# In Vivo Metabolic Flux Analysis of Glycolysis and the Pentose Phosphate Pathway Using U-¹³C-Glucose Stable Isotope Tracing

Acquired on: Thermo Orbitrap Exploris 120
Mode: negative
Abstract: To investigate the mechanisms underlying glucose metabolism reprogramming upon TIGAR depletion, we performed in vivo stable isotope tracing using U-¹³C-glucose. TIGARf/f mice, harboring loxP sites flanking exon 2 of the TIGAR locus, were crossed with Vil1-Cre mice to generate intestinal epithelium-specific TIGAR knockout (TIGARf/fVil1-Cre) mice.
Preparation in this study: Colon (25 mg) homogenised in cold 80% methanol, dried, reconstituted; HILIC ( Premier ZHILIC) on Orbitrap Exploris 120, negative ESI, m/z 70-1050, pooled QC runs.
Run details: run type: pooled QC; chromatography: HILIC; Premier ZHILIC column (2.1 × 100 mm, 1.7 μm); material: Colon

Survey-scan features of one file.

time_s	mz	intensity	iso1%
249	944.0395	3.9e5	-
249	809.9961	3.8e5	-
249	633.0347	1.3e8	19
249	551.0318	1.3e8	15
249	715.0376	1.2e8	20
249	469.0287	8.5e7	14
249	797.0404	6.1e7	23
249	879.0431	4.1e7	23
249	961.0462	2.9e7	28
249	1043.0494	1.7e7	32
249	1002.0478	2.5e6	72
249	920.0451	1.0e6	25
249	938.0800	8.9e5	27
249	619.0191	8.6e5	-
249	727.9921	5.5e5	-
249	865.0274	4.9e5	-
249	410.9871	4.5e5	-
249	627.0181	4.2e5	-
249	644.9902	3.6e5	-
250	1043.5514	1.9e6	-
250	973.0260	8.1e5	65
250	964.0540	6.4e5	-
250	822.0055	5.7e5	41
250	932.0259	5.0e5	89
250	783.0243	4.8e5	-
251	717.0425	6.7e6	-
251	447.0341	1.4e6	-
251	961.5472	1.1e6	-
251	986.0112	9.2e5	34
251	701.0218	8.0e5	25
251	574.9927	7.9e5	-
251	455.0125	5.1e5	-
251	903.0043	2.9e6	27
251	732.0155	6.8e5	50
251	738.9987	2.0e6	22
251	645.9881	6.0e5	-
251	492.9902	4.6e5	-
251	611.0405	4.3e5	-
252	985.0076	3.0e6	-
252	821.0012	2.5e6	-
252	656.9959	1.5e6	21
252	1014.0296	8.8e5	72
252	482.9828	5.4e5	-
252	399.9794	9.5e5	20
252	693.0421	5.0e5	-
252	814.0181	4.3e5	-
253	480.9841	8.2e5	-
253	563.9859	7.8e5	-
254	1034.0068	5.2e5	32
254	546.2521	4.3e5	-
254	682.0333	7.6e6	21
254	600.0304	7.5e6	17
254	764.0361	7.4e6	22
254	436.0244	5.3e6	12
254	518.0273	5.1e6	14
254	846.0387	3.7e6	25
254	928.0421	2.5e6	30
254	813.0366	2.3e6	21
254	649.0325	1.9e6	20
254	1010.0453	1.6e6	37
254	567.0265	1.6e6	17
254	485.0228	1.5e6	11
254	895.0374	1.5e6	24
254	952.0043	5.4e5	26
254	870.0000	4.9e5	26
254	944.0200	4.8e5	28
254	659.0679	3.8e5	-
254	741.0700	3.7e5	-
255	403.0199	9.9e5	9
255	780.0090	6.2e5	-
255	787.9969	4.9e5	32
255	705.9940	4.5e5	24
256	698.0042	4.2e5	20
256	731.0103	8.1e5	20
270	730.1781	5.8e5	28
270	395.0206	4.0e5	14
270	928.1906	4.0e5	38
270	571.0535	1.4e6	21
270	769.0653	7.3e5	28
270	785.0391	6.7e5	27
270	587.0270	6.6e5	22
270	443.0570	4.6e5	15
270	807.0217	3.7e5	29
270	605.9884	3.7e5	29
272	481.1647	4.0e5	18
273	494.1179	5.2e5	30
275	471.1829	1.2e6	23
276	784.1493	1.8e6	33
276	402.1643	8.8e5	16
277	655.2214	6.7e5	21
277	912.3229	1.5e6	32
277	928.2978	4.6e5	34
278	830.3214	1.1e7	30
278	573.2190	5.4e6	21
278	770.3003	9.4e5	29
278	1027.4027	7.6e5	36
278	428.1088	6.3e5	13
278	499.1823	4.1e5	20
279	902.3534	3.7e5	34
279	875.3425	5.1e5	36
